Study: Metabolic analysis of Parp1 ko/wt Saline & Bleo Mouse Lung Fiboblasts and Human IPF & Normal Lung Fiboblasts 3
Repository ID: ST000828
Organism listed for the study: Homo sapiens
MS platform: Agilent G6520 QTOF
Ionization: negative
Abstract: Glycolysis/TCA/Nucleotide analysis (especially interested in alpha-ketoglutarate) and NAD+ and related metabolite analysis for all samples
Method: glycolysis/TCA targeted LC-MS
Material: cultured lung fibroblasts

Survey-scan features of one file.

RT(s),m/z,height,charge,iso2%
173,969.007,8.1e2,-,-
173,1055.731,7.3e2,-,-
174,782.550,3.5e3,1,-
174,808.562,2.6e3,-,-
174,756.575,2.4e3,-,-
174,830.586,8.5e2,-,-
175,679.520,1.4e3,-,-
175,757.563,1.3e3,-,-
175,838.560,8.4e2,-,-
175,660.466,8.3e2,-,-
175,256.060,7.6e2,-,-
176,227.198,1.0e3,-,-
177,425.160,1.7e3,1,-
177,656.567,9.8e2,-,-
177,357.926,8.2e2,-,-
178,261.060,1.6e3,-,-
178,112.022,1.3e3,-,-
178,1062.017,1.3e3,-,-
178,305.019,1.1e3,-,-
178,387.012,7.3e2,-,-
179,229.081,2.8e3,-,-
179,304.063,1.7e3,-,-
179,782.561,1.6e3,-,-
179,248.972,1.5e3,-,-
179,732.513,1.4e3,-,-
179,279.229,1.2e3,-,-
179,163.060,1.1e3,-,-
179,355.091,9.7e2,-,-
181,757.970,7.5e2,-,-
182,871.686,3.4e3,-,-
183,266.088,2.8e3,-,-
183,801.548,1.9e3,-,-
183,905.621,1.0e3,1,-
183,967.569,1.0e3,1,68
183,558.327,9.7e2,-,-
183,834.551,8.5e2,-,-
183,150.933,8.3e2,-,-
184,707.494,2.2e3,-,-
184,848.574,1.8e3,-,-
184,849.574,1.7e3,-,-
184,853.505,9.3e2,1,-
184,347.009,8.4e2,-,-
184,835.546,8.2e2,-,-
185,833.550,9.2e2,-,-
185,564.401,9.1e2,-,-
185,556.333,8.4e2,-,-
186,193.070,3.2e3,-,-
186,731.536,2.0e3,-,-
186,327.111,1.1e3,-,-
186,532.300,9.6e2,-,-
186,787.545,8.6e2,-,-
186,943.564,8.5e2,-,-
186,223.022,8.3e2,-,-
186,850.597,8.2e2,-,-
186,851.576,7.8e2,1,-
187,816.529,3.5e3,-,-
187,704.607,1.1e3,-,-
188,686.488,3.2e3,-,-
188,809.535,1.5e3,1,-
188,285.100,1.3e3,-,-
188,917.552,1.3e3,1,-
188,945.581,1.1e3,1,-
188,110.023,1.0e3,-,-
188,492.345,9.9e2,-,-
188,864.580,9.7e2,-,-
188,919.562,7.6e2,-,-
189,847.552,3.4e3,-,-
189,711.501,2.7e3,-,-
189,303.075,1.5e3,-,-
190,280.041,3.2e3,-,-
190,807.531,3.1e3,-,-
190,873.697,1.4e3,1,-
190,813.488,1.1e3,-,-
191,489.280,8.2e2,-,-
191,835.530,7.5e2,-,-
192,151.060,1.7e3,-,-
192,508.346,9.3e2,-,-
192,243.203,9.1e2,-,-
192,254.096,8.8e2,-,-
192,657.460,8.5e2,-,-
192,347.010,7.6e2,-,-
193,645.451,3.2e3,1,-
193,200.056,1.9e3,-,-
193,223.081,1.3e3,-,-
193,282.038,1.1e3,-,-
193,256.058,8.9e2,-,-
193,508.352,8.3e2,-,-
193,683.476,7.4e2,-,-
194,845.663,1.4e3,-,-
194,527.296,1.1e3,-,-
194,631.453,8.9e2,-,-
194,945.591,7.4e2,-,-
195,110.025,1.4e3,-,-
195,600.458,1.1e3,-,-
195,506.327,8.3e2,-,-
196,528.306,2.8e3,1,-
196,633.463,2.7e3,-,-
196,473.282,1.4e3,-,-
196,586.458,1.3e3,-,-
196,630.477,1.2e3,-,-
196,784.540,7.9e2,-,-
197,805.570,1.1e3,-,-
197,450.296,9.3e2,-,-
198,303.081,1.3e3,-,-
198,851.586,8.2e2,-,-
199,632.487,2.9e3,-,-
199,151.058,2.0e3,-,-
199,335.224,7.6e2,-,-
199,174.992,7.5e2,-,-
199,460.281,7.4e2,-,-
200,218.032,8.8e2,-,-
200,129.091,8.5e2,-,-
200,897.024,8.1e2,-,-
200,785.541,7.6e2,-,-
201,709.370,1.9e3,-,-
201,229.085,1.3e3,-,-
201,572.452,1.3e3,-,-
202,577.448,1.0e3,-,-
202,498.263,7.4e2,-,-
203,476.277,3.4e3,-,-
203,709.376,2.1e3,1,-
203,781.544,2.0e3,-,-
203,807.519,1.8e3,-,-
203,634.465,1.7e3,-,-
203,493.334,1.4e3,-,-
203,305.247,7.8e2,-,-
203,505.329,7.7e2,-,-
204,592.448,1.6e3,-,-
204,261.062,1.4e3,-,-
204,321.209,1.2e3,-,-
204,715.967,9.4e2,-,-
204,828.989,8.7e2,-,-
204,546.415,7.9e2,-,-
204,158.118,7.5e2,-,-
204,481.964,7.3e2,-,-
205,491.320,1.3e3,-,-
205,857.630,7.7e2,-,-
206,783.522,2.1e3,1,46
206,143.107,1.2e3,-,-
206,634.474,1.0e3,1,-
206,208.070,8.1e2,-,-
207,801.558,2.5e3,-,-
207,176.989,1.2e3,-,-
207,603.960,8.3e2,-,-
208,781.528,1.9e3,1,-
208,337.206,8.4e2,-,-
209,450.263,1.6e3,-,-
209,888.621,1.1e3,1,-
209,789.559,1.1e3,-,-
209,307.193,1.1e3,-,-
209,289.104,8.4e2,-,-
210,293.178,3.3e3,1,-
210,846.635,8.3e2,-,-
210,844.575,7.5e2,-,-
211,279.231,1.6e3,-,-
211,474.360,1.1e3,-,-
211,758.531,8.7e2,-,-
212,757.502,1.5e3,-,-
212,227.201,1.2e3,-,-
212,305.023,8.0e2,-,-
214,741.489,1.8e3,-,-
214,846.628,7.4e2,-,-
215,696.479,1.2e3,-,-
215,353.203,1.0e3,-,-
215,845.653,9.5e2,-,-
215,831.612,8.7e2,-,-
215,446.330,8.3e2,-,-
216,731.494,2.1e3,-,-
216,715.500,2.0e3,-,-
216,705.475,2.0e3,-,-
216,755.547,1.3e3,-,-
216,713.517,8.4e2,-,-
217,417.211,7.4e2,-,-
218,707.627,1.3e3,-,-
218,704.611,7.3e2,-,-
219,279.162,1.8e3,-,-
219,349.205,1.0e3,-,-
219,706.476,8.9e2,-,-
220,393.372,2.2e3,1,-
220,181.071,1.6e3,-,-
220,846.639,7.9e2,-,-
221,381.369,1.6e3,-,-
221,665.439,9.2e2,-,-
221,172.957,7.9e2,-,-
221,689.496,7.5e2,-,-
221,845.665,7.5e2,-,-
221,245.060,7.4e2,-,-
222,280.047,1.3e3,-,-
222,395.383,1.0e3,-,-
222,256.059,7.3e2,-,-
223,841.516,9.0e2,-,-
224,391.355,1.2e3,1,-
224,347.011,8.4e2,-,-
224,603.954,7.8e2,-,-
225,303.221,1.0e3,-,-
225,223.019,7.6e2,-,-
226,707.635,1.6e3,-,-
226,391.266,1.1e3,-,-
226,247.038,7.7e2,-,-
227,183.010,1.2e3,-,-
228,351.326,1.1e3,-,-
228,357.930,7.4e2,-,-
229,390.267,3.6e3,-,-
229,353.340,2.1e3,1,-
229,95.013,8.4e2,-,-
229,289.107,7.6e2,-,-
230,703.544,1.8e3,-,-
230,434.236,1.6e3,1,-
230,796.021,1.1e3,-,-
231,361.308,2.5e3,-,-
231,85.029,1.3e3,-,-
231,387.324,1.2e3,-,-
231,176.044,1.1e3,-,-
231,709.647,7.6e2,-,-
232,410.237,1.0e3,1,-
232,385.308,1.0e3,-,-
232,176.091,9.1e2,-,-
232,580.196,7.8e2,-,-
233,391.260,1.1e3,-,-
233,685.597,8.5e2,1,-
233,129.091,8.5e2,-,-
234,285.099,1.8e3,-,-
234,280.044,1.0e3,-,-
234,582.374,9.9e2,-,-
234,378.086,7.9e2,-,-
235,485.267,1.5e3,-,-
235,572.478,1.3e3,-,-
235,275.167,1.2e3,-,-
235,680.594,1.1e3,-,-
236,278.054,1.7e3,-,-
236,574.462,1.1e3,-,-
236,646.610,7.6e2,1,-
236,393.249,7.5e2,-,-
237,362.307,1.0e3,-,-
237,370.276,8.2e2,-,-
238,325.308,2.4e3,-,-
238,247.040,1.1e3,-,-
238,323.295,9.3e2,-,-
239,386.240,2.2e3,-,-
239,181.070,2.2e3,-,-
239,334.281,2.2e3,-,-
239,149.045,7.9e2,-,-
239,176.987,7.5e2,-,-
240,530.300,1.2e3,-,-
240,298.999,1.1e3,-,-
241,356.266,2.6e3,-,-
241,336.297,1.2e3,-,-
242,369.247,1.1e3,-,-
242,1062.017,9.4e2,-,-
242,718.523,8.5e2,-,-
242,345.256,8.4e2,-,-
243,143.035,2.1e3,-,-
243,261.059,1.7e3,-,-
243,325.191,1.6e3,-,-
243,437.273,1.5e3,-,-
243,999.014,1.1e3,-,-
243,1008.003,1.1e3,-,-
243,603.957,1.1e3,-,-
243,368.249,1.0e3,-,-
243,235.179,9.8e2,-,-
243,357.928,9.5e2,-,-
243,242.173,8.5e2,-,-
243,828.988,8.3e2,-,-
244,366.227,1.3e3,-,-
244,489.337,9.4e2,-,-
245,101.024,2.0e3,-,-
245,143.107,1.1e3,-,-
245,176.990,8.1e2,-,-
246,367.232,2.7e3,-,-
246,511.325,2.1e3,1,-
246,349.273,1.1e3,-,-
247,472.200,9.4e2,-,-
247,739.519,7.9e2,-,-
248,71.014,1.8e3,-,-
248,360.222,1.3e3,-,-
248,378.088,9.7e2,-,-
249,218.031,9.6e2,-,-
249,740.517,8.5e2,-,-
250,508.299,2.5e3,-,-
250,342.243,2.3e3,-,-
250,720.326,1.4e3,-,-
250,821.548,1.0e3,-,-
250,215.164,9.0e2,-,-
251,131.035,1.0e3,-,-
251,176.988,9.6e2,-,-
252,722.326,2.5e3,1,-
252,342.234,1.8e3,-,-
252,762.523,1.5e3,-,-
252,819.526,1.2e3,-,-
252,321.237,1.0e3,-,-
253,484.298,3.3e3,-,-
253,319.238,3.1e3,-,-
253,717.516,1.4e3,-,-
253,487.321,8.8e2,-,-
254,358.242,2.1e3,-,-
254,296.267,1.4e3,-,-
254,218.033,1.1e3,-,-
254,176.047,7.7e2,-,-
255,595.395,1.1e3,1,-
255,293.246,1.0e3,-,-
256,299.259,2.2e3,-,-
256,131.033,8.9e2,-,-
256,674.506,8.6e2,-,-
257,285.102,1.4e3,-,-
257,312.157,8.5e2,-,-
259,761.571,1.0e3,-,-
260,366.228,7.8e2,-,-
261,481.289,1.3e3,-,-
261,871.679,1.0e3,-,-
262,319.234,2.9e3,1,44
262,216.036,2.3e3,-,-
262,895.555,1.5e3,-,-
262,318.227,1.2e3,-,-
262,296.264,1.1e3,-,-
262,275.057,8.1e2,-,-
263,315.225,3.0e3,1,-
263,897.566,1.9e3,-,-
264,259.242,1.2e3,-,-
264,707.308,9.8e2,1,-
264,467.307,9.0e2,-,-
264,375.273,7.5e2,-,-
265,337.224,1.5e3,-,-
265,905.516,8.0e2,-,-
266,896.567,9.6e2,-,-
267,319.229,2.7e3,-,-
267,899.567,1.8e3,1,-
267,896.556,9.8e2,-,-
267,841.528,9.5e2,-,-
267,131.034,9.0e2,-,-
268,856.505,3.2e3,-,-
268,898.567,9.0e2,-,-
269,261.061,3.3e3,-,-
269,807.988,2.3e3,-,-
269,897.016,2.0e3,-,-
269,375.220,1.4e3,-,-
269,693.971,1.4e3,-,-
269,879.502,1.2e3,1,-
269,841.518,1.1e3,-,-
269,999.020,1.0e3,-,-
269,603.958,9.2e2,-,-
269,481.961,8.8e2,-,-
271,199.006,3.4e3,-,-
271,864.567,3.3e3,-,-
271,315.212,2.5e3,-,-
271,481.298,1.2e3,-,-
271,847.539,8.3e2,-,-
272,291.213,1.4e3,-,-
272,845.544,9.3e2,-,-
272,313.191,8.5e2,-,-
272,722.319,8.0e2,-,-
273,837.539,3.1e3,1,-
273,433.277,3.0e3,-,-
273,305.016,9.2e2,-,-
273,171.099,8.0e2,-,-
273,128.068,7.6e2,-,-
274,1177.237,1.8e3,-,-
274,865.563,1.4e3,-,-
274,901.552,9.9e2,-,-
274,764.542,8.3e2,-,-
275,271.228,2.6e3,-,-
275,831.503,1.4e3,-,-
276,339.224,2.9e3,-,-
276,383.231,1.2e3,-,-
276,132.092,8.8e2,-,-
277,275.201,3.2e3,1,-
277,349.266,9.3e2,-,-
277,265.214,7.9e2,-,-
277,819.512,7.6e2,-,-
278,809.515,1.2e3,1,-
279,559.301,3.0e3,-,-
279,241.075,1.1e3,-,-
279,832.506,7.9e2,-,-
279,272.230,7.7e2,-,-
280,433.279,3.3e3,1,-
280,399.254,2.2e3,1,-
280,181.067,1.3e3,-,-
280,218.028,8.4e2,-,-
280,1174.218,8.1e2,1,-
281,166.029,1.6e3,-,-
281,884.014,8.1e2,-,-
282,243.062,1.8e3,-,-
282,349.205,1.7e3,-,-
282,183.005,8.6e2,-,-
282,560.305,8.3e2,-,-
283,381.213,3.1e3,1,-
283,512.306,3.0e3,1,-
283,383.228,2.0e3,-,-
283,808.506,1.7e3,-,-
283,347.009,9.0e2,-,-
284,768.531,1.2e3,-,-
284,193.055,1.1e3,-,-
284,116.972,9.3e2,-,-
284,341.107,8.4e2,-,-
285,1008.000,1.0e3,-,-
286,533.284,2.8e3,-,-
286,357.932,1.2e3,-,-
286,143.106,1.1e3,-,-
287,325.215,1.9e3,-,-
287,195.139,8.5e2,-,-
288,240.078,2.4e3,-,-
